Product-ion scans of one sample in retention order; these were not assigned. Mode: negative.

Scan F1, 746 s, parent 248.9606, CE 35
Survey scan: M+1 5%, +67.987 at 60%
  92.920 10
  92.993 6
  112.985 100
  118.100 6
  136.909 5
  224.914 5

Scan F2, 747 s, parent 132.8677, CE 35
  62.002 30
  66.023 25
  77.002 23
  132.867 100

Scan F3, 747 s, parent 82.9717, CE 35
  81.231 100

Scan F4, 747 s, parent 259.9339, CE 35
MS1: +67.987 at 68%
  61.988 100
  93.090 12
  100.064 12
  150.001 20
  150.008 15
  176.827 13
  191.946 24

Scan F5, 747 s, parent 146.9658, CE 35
  61.988 100

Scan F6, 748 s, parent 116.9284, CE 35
  64.254 7
  73.029 23
  83.323 7
  87.404 6
  99.926 100
  116.928 76

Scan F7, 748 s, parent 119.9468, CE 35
  51.243 6
  61.988 100
  63.135 6
  76.703 7
  79.407 6
  84.307 7
  95.421 7
  99.026 6
  105.200 6

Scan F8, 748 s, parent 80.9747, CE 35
  58.518 96
  59.563 100

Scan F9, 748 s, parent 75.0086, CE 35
  53.604 18
  75.008 100

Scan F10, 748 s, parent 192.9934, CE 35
  51.075 15
  58.026 15
  61.024 48
  61.988 25
  102.933 100
  105.013 87
  130.939 17
  149.003 57
  170.071 18

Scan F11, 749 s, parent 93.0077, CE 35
  56.098 100
  64.710 99

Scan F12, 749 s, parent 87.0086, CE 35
  54.598 91
  67.652 100

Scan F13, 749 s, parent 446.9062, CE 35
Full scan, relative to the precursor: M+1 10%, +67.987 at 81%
  95.870 6
  146.961 28
  160.113 6
  174.956 100
  213.162 7
  242.943 19
  284.148 7

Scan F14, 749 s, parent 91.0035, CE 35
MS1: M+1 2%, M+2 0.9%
  51.541 76
  52.596 81
  60.398 82
  63.974 100
  69.472 91

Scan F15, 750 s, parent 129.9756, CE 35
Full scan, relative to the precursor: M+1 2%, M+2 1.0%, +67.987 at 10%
  61.988 100

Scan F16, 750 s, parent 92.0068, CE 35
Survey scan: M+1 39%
  54.988 91
  59.113 84
  64.779 97
  65.807 86
  69.477 85
  70.630 100
  79.898 84
  85.871 83

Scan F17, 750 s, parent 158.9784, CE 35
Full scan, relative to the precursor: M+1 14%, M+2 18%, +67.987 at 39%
  61.119 7
  64.679 8
  71.832 7
  78.170 7
  83.169 9
  84.869 7
  90.242 7
  102.988 100
  106.342 7
  109.361 8
  118.214 8
  130.983 76

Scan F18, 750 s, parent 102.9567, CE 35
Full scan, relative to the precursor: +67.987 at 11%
  58.658 96
  62.155 100
  66.250 92
  73.029 95

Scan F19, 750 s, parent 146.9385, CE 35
  61.988 100

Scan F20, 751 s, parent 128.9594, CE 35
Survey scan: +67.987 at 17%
  56.854 73
  56.887 61
  60.022 64
  67.726 62
  70.266 66
  98.939 100

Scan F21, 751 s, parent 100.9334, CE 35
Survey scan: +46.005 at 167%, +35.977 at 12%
  50.021 82
  52.676 88
  53.924 95
  55.382 93
  57.777 91
  71.286 100
  90.531 88
  96.314 86

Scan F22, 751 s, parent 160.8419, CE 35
  104.986 69
  132.981 100
  142.135 55
  149.998 60
  150.004 54
  160.842 86

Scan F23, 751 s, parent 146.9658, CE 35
  61.988 100

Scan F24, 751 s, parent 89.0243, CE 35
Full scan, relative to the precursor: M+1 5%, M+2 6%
  52.051 16
  61.085 14
  72.961 16
  76.101 16
  89.024 100

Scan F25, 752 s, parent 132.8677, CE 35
  53.215 21
  70.661 22
  72.832 25
  77.508 18
  100.138 20
  110.506 21
  115.920 22
  117.471 24
  132.868 100

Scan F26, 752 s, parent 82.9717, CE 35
  52.124 100
  53.633 69
  56.064 68
  59.666 71
  62.272 69
  62.425 72
  62.597 65
  63.183 64
  63.574 65
  64.661 62
  67.434 73
  70.216 78
  76.155 71
  79.299 70

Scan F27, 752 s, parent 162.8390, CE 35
  61.988 54
  96.029 29
  96.043 28
  101.139 34
  103.897 30
  118.992 36
  162.839 100

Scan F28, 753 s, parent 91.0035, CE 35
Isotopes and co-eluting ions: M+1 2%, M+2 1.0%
  55.444 86
  57.955 79
  61.685 84
  64.026 100
  72.300 82
  74.173 91

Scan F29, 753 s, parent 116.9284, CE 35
  58.914 7
  73.029 24
  99.926 100
  116.928 79

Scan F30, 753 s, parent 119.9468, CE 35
  55.580 7
  61.988 100
  69.783 7
  82.290 6
  85.408 7

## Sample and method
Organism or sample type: Vibrio cholerae
Instrument: Thermo Fusion Orbitrap
Strain: N16961 background
Material: bacterial cells
Method: rp neg
Genotype: wild type
Run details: sample source: Bacterial origin
Project: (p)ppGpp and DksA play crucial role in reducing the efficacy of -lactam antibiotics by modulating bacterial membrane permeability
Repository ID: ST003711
